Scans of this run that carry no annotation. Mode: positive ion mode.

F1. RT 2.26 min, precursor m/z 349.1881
n	peak_mz	Abundance
1	93.003	18
2	107.048	11
3	109.032	13
4	125.060	21
5	127.057	16
6	136.049	11
7	138.032	11
8	139.038	11
9	140.143	11
10	145.054	14
11	153.056	28
12	154.062	26
13	165.090	20
14	168.993	11
15	170.056	35
16	171.060	11
17	185.081	100
18	191.082	13
19	193.104	11
20	193.126	12
21	195.085	11
22	196.012	11
23	197.088	12
24	201.143	12
25	211.072	19
26	223.075	11
27	225.087	15
28	233.106	16
29	247.022	14
30	251.041	13
31	275.108	24
32	294.115	14
33	298.142	12
34	311.119	12
35	312.122	12
36	327.160	12

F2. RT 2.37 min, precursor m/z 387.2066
n	peak_mz	Abundance
1	95.082	13
2	96.057	9
3	106.071	8
4	107.940	11
5	113.060	7
6	117.072	9
7	119.086	8
8	121.099	7
9	122.102	9
10	123.080	9
11	135.117	9
12	136.061	9
13	142.086	7
14	146.110	8
15	149.095	19
16	149.117	7
17	150.107	7
18	152.153	9
19	160.091	9
20	162.138	8
21	163.112	17
22	164.119	10
23	179.149	13
24	190.137	8
25	191.054	8
26	205.888	8
27	207.140	100
28	208.141	29
29	213.044	7
30	225.149	13
31	275.031	7
32	291.115	7
33	305.071	9
34	314.688	8
35	358.238	8
36	385.156	8

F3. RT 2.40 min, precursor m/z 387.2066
n	peak_mz	Abundance
1	95.086	14
2	113.060	12
3	119.087	14
4	120.085	6
5	123.081	10
6	128.061	5
7	129.069	6
8	133.086	22
9	135.120	8
10	141.083	5
11	147.117	16
12	149.095	14
13	161.129	10
14	162.146	6
15	163.111	19
16	165.093	5
17	165.128	14
18	175.102	12
19	177.113	18
20	178.119	10
21	179.145	9
22	189.128	17
23	193.080	5
24	207.137	100
25	208.139	20
26	218.100	6
27	219.061	6
28	221.139	8
29	222.138	5
30	229.990	5
31	283.173	6
32	307.176	6
33	317.871	7
34	371.227	80
35	372.229	9
36	373.239	14

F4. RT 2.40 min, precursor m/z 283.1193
n	peak_mz	Abundance
1	95.048	35
2	95.087	29
3	111.085	32
4	121.096	23
5	153.015	30
6	153.054	30
7	165.090	30
8	167.146	33
9	175.080	32
10	179.178	32
11	189.141	29
12	196.071	23
13	203.984	38
14	207.056	29
15	207.114	30
16	223.137	29
17	242.054	32
18	243.231	24
19	247.250	30
20	265.143	56
21	267.123	30
22	281.135	100

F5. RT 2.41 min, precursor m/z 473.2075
n	peak_mz	Abundance
1	119.044	9
2	133.061	14
3	136.076	17
4	146.067	8
5	182.045	8
6	213.048	10
7	214.055	9
8	217.070	9
9	221.072	10
10	231.057	13
11	234.085	9
12	235.091	14
13	245.113	8
14	248.088	29
15	249.079	8
16	250.119	8
17	251.129	11
18	259.102	9
19	268.072	8
20	272.055	10
21	277.996	8
22	286.086	8
23	300.122	12
24	320.123	10
25	326.661	9
26	394.162	13
27	411.150	14
28	412.246	8
29	422.163	28
30	423.164	10
31	441.196	12
32	458.131	10
33	464.681	9
34	471.111	8
35	471.183	100
36	471.266	9

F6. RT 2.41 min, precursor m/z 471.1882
n	peak_mz	Abundance
1	120.061	9
2	130.024	11
3	133.060	17
4	136.076	15
5	139.043	8
6	153.054	8
7	155.066	9
8	159.097	8
9	171.070	9
10	193.074	8
11	207.068	7
12	210.086	7
13	218.076	9
14	220.059	8
15	231.059	8
16	232.063	9
17	234.082	10
18	248.088	24
19	250.037	8
20	259.115	6
21	277.152	12
22	278.116	7
23	281.133	7
24	283.149	15
25	284.163	7
26	318.999	12
27	337.110	11
28	354.238	8
29	392.181	7
30	393.149	7
31	394.173	9
32	411.147	8
33	422.162	15
34	431.177	7
35	469.174	14
36	471.184	100

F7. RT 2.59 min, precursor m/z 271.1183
n	peak_mz	Abundance
1	99.039	38
2	122.034	40
3	136.119	35
4	145.055	35
5	147.124	35
6	147.978	36
7	157.055	40
8	158.961	44
9	168.057	42
10	175.001	36
11	179.149	36
12	181.898	36
13	184.030	38
14	185.092	35
15	201.191	35
16	210.065	38
17	211.010	45
18	213.038	42
19	218.023	36
20	218.082	47
21	219.099	42
22	221.061	47
23	224.104	35
24	229.014	78
25	229.082	31
26	230.011	36
27	231.057	76
28	232.103	40
29	237.108	36
30	241.050	42
31	243.097	36
32	247.028	100
33	249.067	65
34	265.030	35
35	269.131	33
36	269.163	33

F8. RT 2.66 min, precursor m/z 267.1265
n	peak_mz	Abundance
1	102.047	2
2	103.055	2
3	115.055	5
4	116.062	3
5	128.061	4
6	129.071	5
7	131.047	2
8	141.069	3
9	144.058	2
10	145.064	3
11	155.063	2
12	159.080	5
13	160.049	2
14	161.061	3
15	173.060	2
16	174.065	2
17	187.074	7
18	199.072	3
19	204.075	2
20	219.102	3
21	221.121	4
22	231.101	2
23	249.112	100
24	250.116	14
25	265.139	4

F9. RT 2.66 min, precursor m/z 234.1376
n	peak_mz	Abundance
1	101.060	6
2	105.072	5
3	111.044	17
4	119.083	6
5	129.071	6
6	145.066	6
7	146.158	6
8	155.069	19
9	159.109	5
10	173.081	22
11	174.082	11
12	189.083	5
13	190.110	6
14	199.095	9
15	200.101	5
16	201.089	5
17	202.097	5
18	215.128	6
19	217.076	6
20	217.107	100
21	218.113	17
22	219.058	5
23	219.103	16

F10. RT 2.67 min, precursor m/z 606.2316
n	peak_mz	Abundance
1	109.029	49
2	151.017	39
3	163.038	47
4	197.100	37
5	217.087	41
6	223.107	39
7	237.081	45
8	239.124	39
9	241.080	43
10	242.088	45
11	245.045	37
12	247.119	41
13	249.109	31
14	266.029	39
15	284.119	37
16	297.145	37
17	323.144	35
18	336.088	43
19	353.208	37
20	365.134	71
21	386.167	39
22	407.212	49
23	435.120	39
24	444.237	39
25	460.994	41
26	521.693	45
27	579.258	39
28	600.717	37
29	602.239	39
30	602.696	57
31	603.223	100
32	604.215	35

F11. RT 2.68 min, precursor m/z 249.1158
n	peak_mz	Abundance
1	115.055	5
2	116.060	6
3	117.068	5
4	118.037	3
5	120.993	3
6	128.061	6
7	129.068	10
8	130.071	3
9	131.086	5
10	133.031	3
11	133.106	3
12	135.038	3
13	141.070	6
14	142.075	2
15	143.048	4
16	143.085	4
17	144.056	3
18	156.054	3
19	157.064	3
20	159.081	6
21	161.065	3
22	161.098	7
23	171.082	3
24	176.987	3
25	182.230	3
26	187.076	8
27	189.089	5
28	191.102	3
29	201.102	3
30	204.078	6
31	205.080	3
32	216.078	5
33	219.096	4
34	221.118	4
35	231.101	6
36	249.112	100

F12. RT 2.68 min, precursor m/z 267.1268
n	peak_mz	Abundance
1	102.046	3
2	115.054	6
3	116.060	5
4	121.063	3
5	128.063	10
6	129.066	8
7	131.047	5
8	142.077	3
9	144.054	4
10	157.065	4
11	158.075	3
12	159.081	5
13	160.050	4
14	161.099	3
15	162.062	5
16	171.044	3
17	174.058	3
18	187.077	5
19	188.079	4
20	189.093	5
21	199.071	5
22	200.078	3
23	204.075	5
24	207.098	4
25	209.078	3
26	219.102	6
27	220.083	4
28	221.123	6
29	223.134	3
30	231.102	4
31	231.134	3
32	236.080	3
33	249.112	100
34	250.115	14
35	251.115	4
36	265.145	7

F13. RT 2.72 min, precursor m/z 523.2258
n	peak_mz	Abundance
1	89.102	20
2	124.047	20
3	127.035	20
4	131.049	19
5	152.045	19
6	159.077	20
7	172.080	18
8	175.103	20
9	181.048	31
10	189.093	32
11	195.121	23
12	201.092	25
13	207.108	19
14	211.101	23
15	219.099	35
16	221.144	21
17	223.033	20
18	237.111	31
19	239.106	23
20	258.038	20
21	265.137	18
22	277.108	20
23	299.028	22
24	306.127	19
25	310.197	21
26	318.927	23
27	341.144	21
28	353.220	19
29	388.092	18
30	415.252	18
31	459.271	20
32	498.995	19
33	503.302	100
34	504.308	43
35	520.333	27
36	521.332	32

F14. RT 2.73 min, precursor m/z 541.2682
n	peak_mz	Abundance
1	110.034	8
2	124.123	8
3	132.088	8
4	137.061	9
5	138.032	8
6	175.072	8
7	180.073	10
8	181.049	95
9	183.055	8
10	199.060	29
11	225.102	8
12	229.086	8
13	253.039	8
14	258.063	8
15	265.151	8
16	282.144	8
17	283.156	8
18	298.128	9
19	307.115	17
20	326.090	8
21	345.133	15
22	377.110	10
23	424.187	9
24	457.212	9
25	459.229	9
26	480.491	8
27	480.979	8
28	483.214	8
29	488.758	8
30	507.496	13
31	507.988	9
32	509.498	11
33	519.016	14
34	530.027	11
35	539.240	11
36	541.263	100

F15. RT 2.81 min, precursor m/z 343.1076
n	peak_mz	Abundance
1	95.048	3
2	97.028	3
3	105.034	2
4	109.028	2
5	110.037	3
6	123.006	2
7	123.044	2
8	125.023	2
9	140.048	5
10	145.050	2
11	153.053	2
12	155.071	5
13	163.075	4
14	164.076	2
15	181.050	100
16	182.052	14
17	183.049	2
18	199.060	10
19	200.066	2
20	283.080	3
21	325.091	21
22	326.094	8
23	341.197	2

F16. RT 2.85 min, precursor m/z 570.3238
n	peak_mz	Abundance
1	91.055	17
2	111.040	18
3	119.050	21
4	151.036	16
5	157.062	16
6	172.075	18
7	174.060	17
8	183.055	16
9	187.071	16
10	195.110	17
11	196.088	16
12	202.083	18
13	219.103	68
14	220.105	16
15	221.051	26
16	227.102	20
17	250.106	17
18	254.150	16
19	260.708	22
20	269.046	18
21	271.154	18
22	284.139	16
23	285.135	30
24	307.145	42
25	311.140	18
26	317.130	22
27	324.154	19
28	353.183	20
29	355.200	20
30	361.167	100
31	365.130	18
32	368.157	19
33	397.109	19
34	431.734	21
35	523.289	17
36	570.315	88

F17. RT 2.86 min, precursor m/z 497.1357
n	peak_mz	Abundance
1	93.035	3
2	108.056	3
3	120.086	3
4	125.059	4
5	139.043	3
6	140.045	7
7	153.053	9
8	155.070	4
9	156.074	3
10	166.024	4
11	167.032	3
12	171.065	4
13	176.046	4
14	181.049	100
15	181.081	3
16	182.053	12
17	183.055	2
18	185.094	2
19	199.057	7
20	200.061	2
21	208.047	3
22	211.092	3
23	225.090	3
24	253.146	3
25	256.068	3
26	267.156	4
27	281.136	4
28	295.193	3
29	297.142	3
30	304.089	3
31	325.088	9
32	326.098	3
33	343.101	14
34	344.101	4
35	443.287	3
36	495.256	3

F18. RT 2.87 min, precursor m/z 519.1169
n	peak_mz	Abundance
1	101.052	9
2	120.079	8
3	123.042	11
4	181.046	10
5	183.061	8
6	200.065	8
7	265.099	9
8	277.099	8
9	312.017	8
10	359.179	8
11	361.128	9
12	401.169	8
13	447.154	8
14	498.483	8
15	501.109	7
16	519.110	100

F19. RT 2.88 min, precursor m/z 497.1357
n	peak_mz	Abundance
1	108.020	4
2	120.081	4
3	121.068	4
4	123.080	4
5	139.040	4
6	140.048	5
7	145.069	4
8	151.042	8
9	153.053	4
10	156.079	4
11	163.134	4
12	167.071	4
13	181.050	100
14	182.055	7
15	184.033	4
16	199.059	6
17	200.062	4
18	207.059	4
19	254.163	4
20	269.086	4
21	285.078	4
22	295.062	4
23	297.044	5
24	298.154	7
25	301.139	4
26	313.093	4
27	325.091	11
28	337.102	9
29	338.118	5
30	339.107	6
31	343.101	20
32	378.138	4
33	384.135	4
34	419.675	4
35	450.756	4
36	495.186	4

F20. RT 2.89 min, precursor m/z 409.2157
n	peak_mz	Abundance
1	109.063	7
2	111.013	10
3	113.029	11
4	129.021	8
5	131.037	16
6	143.105	5
7	147.037	11
8	149.050	8
9	157.052	8
10	163.117	6
11	167.064	7
12	175.063	6
13	176.074	6
14	184.063	5
15	185.116	6
16	201.080	9
17	203.073	5
18	211.081	7
19	219.093	9
20	241.124	7
21	246.076	11
22	247.086	100
23	248.091	7
24	249.091	15
25	257.068	8
26	257.094	6
27	259.103	7
28	265.095	48
29	266.104	5
30	268.050	6
31	284.200	7
32	289.144	7
33	321.122	6
34	327.675	7
35	363.201	11
36	364.211	10

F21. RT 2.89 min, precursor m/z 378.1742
n	peak_mz	Abundance
1	93.077	6
2	99.067	6
3	100.968	7
4	109.069	6
5	109.115	6
6	114.969	7
7	117.964	5
8	127.046	6
9	128.999	10
10	133.058	6
11	133.961	6
12	134.976	5
13	137.060	7
14	143.994	7
15	150.968	7
16	161.021	5
17	173.027	8
18	179.000	9
19	187.003	5
20	189.022	11
21	190.088	8
22	191.038	11
23	216.061	5
24	217.052	42
25	225.072	5
26	230.162	5
27	233.064	5
28	235.064	56
29	277.145	5
30	290.115	10
31	322.104	10
32	333.150	10
33	334.143	20
34	335.148	12
35	376.178	14
36	378.172	100

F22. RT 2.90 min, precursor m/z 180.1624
n	peak_mz	Abundance
1	100.991	7
2	101.044	4
3	101.096	6
4	103.050	4
5	104.029	5
6	106.953	5
7	107.071	72
8	108.071	6
9	109.074	4
10	111.013	4
11	113.035	4
12	119.053	8
13	119.084	4
14	120.059	5
15	125.057	4
16	126.044	22
17	128.059	8
18	129.026	4
19	132.061	5
20	135.063	4
21	141.068	7
22	142.075	5
23	145.018	12
24	145.119	4
25	146.024	4
26	150.061	4
27	153.069	15
28	154.075	41
29	155.080	4
30	160.093	9
31	163.028	12
32	163.134	100
33	164.029	7
34	164.135	14
35	175.065	7

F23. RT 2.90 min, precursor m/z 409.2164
n	peak_mz	Abundance
1	100.970	6
2	111.012	10
3	113.027	10
4	116.981	5
5	120.078	4
6	121.039	5
7	125.064	4
8	128.996	4
9	129.023	6
10	131.036	11
11	146.969	5
12	147.032	11
13	158.075	5
14	159.986	4
15	167.066	5
16	175.068	18
17	185.118	7
18	188.125	5
19	193.071	5
20	208.116	4
21	209.119	5
22	218.063	5
23	220.092	4
24	227.158	4
25	236.075	5
26	247.085	100
27	248.088	6
28	265.094	30
29	266.084	5
30	327.161	5
31	328.068	5
32	330.040	4
33	349.202	4
34	351.027	5
35	363.205	16
36	397.248	5

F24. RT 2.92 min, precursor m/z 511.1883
n	peak_mz	Abundance
1	120.085	3
2	125.059	4
3	127.044	3
4	135.082	3
5	137.081	3
6	140.049	4
7	153.054	3
8	170.052	3
9	177.053	2
10	181.049	17
11	182.057	6
12	199.059	3
13	207.054	3
14	217.056	3
15	223.110	3
16	235.100	3
17	249.146	5
18	260.109	3
19	266.142	3
20	267.158	100
21	268.161	18
22	269.164	5
23	283.075	3
24	290.093	3
25	299.059	3
26	307.071	3
27	325.095	4
28	341.108	3
29	343.107	5
30	344.098	4
31	377.184	3
32	385.110	3
33	393.114	3
34	473.257	3
35	475.150	3
36	483.529	3

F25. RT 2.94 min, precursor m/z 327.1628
n	peak_mz	Abundance
1	89.063	10
2	103.054	8
3	107.071	21
4	121.033	9
5	121.085	8
6	127.073	10
7	131.053	10
8	137.061	18
9	137.137	9
10	141.164	9
11	143.105	8
12	151.076	21
13	163.132	100
14	164.080	15
15	165.136	8
16	181.052	8
17	183.098	8
18	197.050	8
19	204.109	8
20	209.153	8
21	211.171	8
22	225.084	8
23	225.111	9
24	256.108	9
25	257.247	11
26	269.062	8
27	276.137	8
28	283.126	9
29	285.275	28
30	286.282	20
31	287.290	8
32	295.137	16
33	301.132	10
34	309.165	9
35	311.137	9
36	325.196	18

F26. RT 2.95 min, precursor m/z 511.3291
n	peak_mz	Abundance
1	123.044	6
2	136.080	6
3	141.100	7
4	151.033	7
5	153.057	8
6	157.027	6
7	161.059	8
8	166.096	8
9	171.068	8
10	177.050	7
11	181.049	24
12	184.065	6
13	185.081	6
14	185.111	6
15	195.104	7
16	222.936	7
17	227.132	7
18	260.044	8
19	267.156	100
20	268.158	20
21	285.134	5
22	321.108	6
23	325.082	6
24	343.109	5
25	349.148	7
26	351.139	6
27	359.093	8
28	419.170	7
29	432.698	7
30	460.248	7
31	495.139	7
32	499.600	7
33	509.194	5
34	509.240	7
35	509.617	6

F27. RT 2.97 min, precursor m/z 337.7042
n	peak_mz	Abundance
1	133.087	23
2	144.098	7
3	166.090	22
4	168.108	6
5	174.068	6
6	178.116	7
7	183.122	7
8	207.139	6
9	210.113	17
10	220.077	7
11	232.132	6
12	233.074	7
13	247.078	6
14	249.120	6
15	254.145	14
16	267.184	6
17	271.747	6
18	276.156	11
19	277.097	6
20	284.139	7
21	285.142	6
22	293.140	6
23	300.019	7
24	307.172	8
25	318.195	27
26	318.698	21
27	321.120	6
28	327.712	7
29	329.188	100
30	329.689	39
31	330.196	11

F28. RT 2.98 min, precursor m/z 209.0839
n	peak_mz	Abundance
1	91.054	5
2	99.045	5
3	103.053	4
4	105.035	4
5	106.036	4
6	107.049	5
7	121.066	9
8	122.069	4
9	124.087	4
10	131.050	23
11	133.099	6
12	134.037	4
13	135.038	6
14	137.063	4
15	139.060	5
16	145.028	28
17	145.107	4
18	147.045	10
19	149.061	37
20	151.040	7
21	153.055	5
22	154.052	4
23	159.043	6
24	163.075	9
25	175.112	4
26	177.055	73
27	178.055	21
28	179.057	5
29	181.088	18
30	182.104	4
31	189.089	6
32	191.069	54
33	192.075	9
34	193.049	4
35	194.058	6
36	209.081	100

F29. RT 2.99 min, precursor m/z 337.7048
n	peak_mz	Abundance
1	105.058	14
2	122.065	15
3	133.083	32
4	152.067	14
5	161.061	15
6	166.087	24
7	171.018	14
8	174.074	28
9	182.008	13
10	183.084	13
11	185.075	14
12	185.120	13
13	188.103	16
14	195.060	18
15	198.107	15
16	200.095	13
17	210.117	61
18	222.185	15
19	232.131	27
20	233.124	16
21	241.108	15
22	254.148	15
23	276.150	14
24	278.089	14
25	291.107	15
26	298.162	16
27	307.183	14
28	318.191	43
29	321.935	14
30	327.707	16
31	329.188	100
32	329.691	47
33	330.187	26
34	330.691	15
35	335.186	15
36	336.180	16

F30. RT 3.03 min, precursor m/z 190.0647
n	peak_mz	Abundance
1	93.070	10
2	97.100	36
3	101.095	4
4	107.086	15
5	109.098	5
6	118.044	5
7	119.087	7
8	125.097	100
9	126.099	5
10	127.100	7
11	131.048	5
12	132.058	5
13	135.081	7
14	143.106	8
15	148.017	6
16	149.134	5
17	153.092	11
18	155.048	7
19	158.078	7
20	167.969	5
21	171.101	30
22	172.104	11
23	175.035	5
24	190.063	19

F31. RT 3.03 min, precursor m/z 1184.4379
n	peak_mz	Abundance
1	149.091	2
2	157.045	3
3	173.060	2
4	204.080	2
5	205.044	2
6	205.085	2
7	217.088	2
8	236.099	2
9	239.140	2
10	261.039	3
11	265.110	2
12	314.093	3
13	381.144	2
14	419.172	4
15	425.127	2
16	440.144	4
17	441.147	8
18	452.061	2
19	477.145	2
20	480.138	2
21	522.093	2
22	545.195	3
23	566.411	2
24	588.197	3
25	589.215	2
26	599.254	2
27	603.204	100
28	604.209	35
29	605.206	11
30	640.182	2
31	706.353	2
32	725.220	2
33	897.239	2
34	993.981	2
35	1120.345	2
36	1184.434	4

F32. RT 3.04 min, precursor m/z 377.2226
n	peak_mz	Abundance
1	97.100	2
2	107.086	4
3	125.096	10
4	126.100	2
5	127.106	2
6	135.077	4
7	143.104	6
8	153.092	3
9	163.071	2
10	171.101	98
11	172.105	20
12	173.109	2
13	179.072	3
14	189.112	100
15	190.115	7
16	212.177	2
17	248.138	3
18	283.128	2
19	285.182	2
20	329.087	2
21	338.012	3
22	375.190	4

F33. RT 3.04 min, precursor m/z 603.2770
n	peak_mz	Abundance
1	153.020	3
2	155.082	5
3	171.036	5
4	171.104	3
5	202.063	3
6	205.090	3
7	209.049	28
8	210.049	4
9	210.960	3
10	211.053	4
11	227.060	73
12	228.061	6
13	235.093	4
14	245.070	50
15	246.068	7
16	249.060	3
17	263.082	30
18	264.079	3
19	281.085	5
20	300.181	3
21	325.189	4
22	331.117	4
23	341.180	4
24	365.139	3
25	393.181	4
26	415.164	100
27	416.169	32
28	417.170	3
29	418.172	4
30	419.160	3
31	420.225	3
32	426.676	3
33	433.175	8
34	472.259	3
35	473.249	3
36	570.145	3

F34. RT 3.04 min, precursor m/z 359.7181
n	peak_mz	Abundance
1	105.034	8
2	123.042	4
3	133.085	25
4	144.076	5
5	145.017	4
6	161.076	4
7	163.076	8
8	164.075	7
9	166.087	4
10	177.116	5
11	188.100	7
12	208.131	4
13	210.116	10
14	221.135	7
15	233.072	8
16	243.152	8
17	251.081	4
18	254.140	7
19	276.155	7
20	277.094	5
21	287.177	5
22	327.186	5
23	340.207	35
24	340.707	13
25	341.213	10
26	348.726	26
27	349.226	10
28	349.873	4
29	350.223	5
30	351.201	100
31	351.701	42
32	352.202	15
33	352.698	7

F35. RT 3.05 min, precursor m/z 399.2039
n	peak_mz	Abundance
1	115.056	4
2	123.066	3
3	149.066	4
4	176.052	3
5	185.110	8
6	193.079	4
7	195.057	3
8	198.137	4
9	198.941	4
10	204.043	8
11	207.099	3
12	211.094	100
13	212.096	13
14	213.099	10
15	225.120	3
16	239.094	3
17	251.127	3
18	255.114	4
19	259.054	4
20	301.126	4
21	309.088	3
22	330.105	5
23	355.976	4
24	377.137	3
25	383.160	6
26	384.158	3
27	397.207	5

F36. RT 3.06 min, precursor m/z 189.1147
n	peak_mz	Abundance
1	97.101	34
2	98.106	8
3	107.087	14
4	125.064	8
5	125.097	100
6	126.098	18
7	127.073	7
8	128.144	8
9	128.938	6
10	131.084	7
11	133.101	8
12	135.086	9
13	136.082	7
14	139.982	6
15	140.025	8
16	143.103	6
17	148.194	6
18	153.092	11
19	154.094	6
20	155.040	7
21	165.991	9
22	167.974	9
23	168.087	7
24	170.093	6
25	171.101	41
26	172.102	13
27	173.134	11
28	187.113	5
29	189.112	63

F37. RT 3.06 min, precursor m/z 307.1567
n	peak_mz	Abundance
1	132.042	54
2	133.109	48
3	143.074	48
4	144.048	43
5	153.091	46
6	165.070	41
7	165.098	41
8	175.072	41
9	179.101	41
10	210.100	52
11	211.095	43
12	216.099	52
13	247.084	80
14	279.121	46
15	287.130	48
16	305.135	100

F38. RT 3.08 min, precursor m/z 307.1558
n	peak_mz	Abundance
1	103.056	49
2	103.072	51
3	129.026	77
4	133.067	62
5	134.978	56
6	207.105	67
7	219.093	54
8	220.077	51
9	223.134	54
10	247.090	56
11	261.148	54
12	265.099	46
13	269.040	54
14	282.082	49
15	289.107	62
16	289.136	44
17	291.199	51
18	305.144	100
19	305.182	74

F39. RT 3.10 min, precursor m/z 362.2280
n	peak_mz	Abundance
1	102.069	13
2	107.033	5
3	111.069	5
4	117.091	5
5	124.079	19
6	133.086	85
7	146.094	5
8	155.100	37
9	161.059	5
10	163.075	23
11	164.103	9
12	177.111	100
13	178.119	6
14	199.126	52
15	219.122	9
16	221.139	57
17	222.139	6
18	239.152	5
19	243.154	31
20	265.161	18
21	266.170	6
22	287.173	6
23	287.689	5
24	307.171	5
25	309.197	5
26	310.201	5
27	318.188	7
28	327.193	5
29	340.210	10
30	341.244	5
31	351.711	7
32	353.224	6
33	360.225	6

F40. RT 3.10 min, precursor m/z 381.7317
n	peak_mz	Abundance
1	133.087	6
2	134.090	4
3	177.114	10
4	181.050	4
5	189.048	4
6	210.116	11
7	218.101	5
8	221.136	8
9	232.131	3
10	233.064	4
11	243.152	5
12	249.996	4
13	254.142	7
14	265.159	4
15	276.159	11
16	287.171	4
17	298.164	6
18	315.166	4
19	329.186	7
20	337.154	3
21	347.162	5
22	359.174	6
23	362.221	29
24	362.721	20
25	370.736	24
26	371.236	29
27	373.213	100
28	373.714	39
29	374.214	11
30	374.716	5
31	379.208	4
32	379.247	8

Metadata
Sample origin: Homo sapiens
Acquired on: maXis
Sample: material: skin swab
Title: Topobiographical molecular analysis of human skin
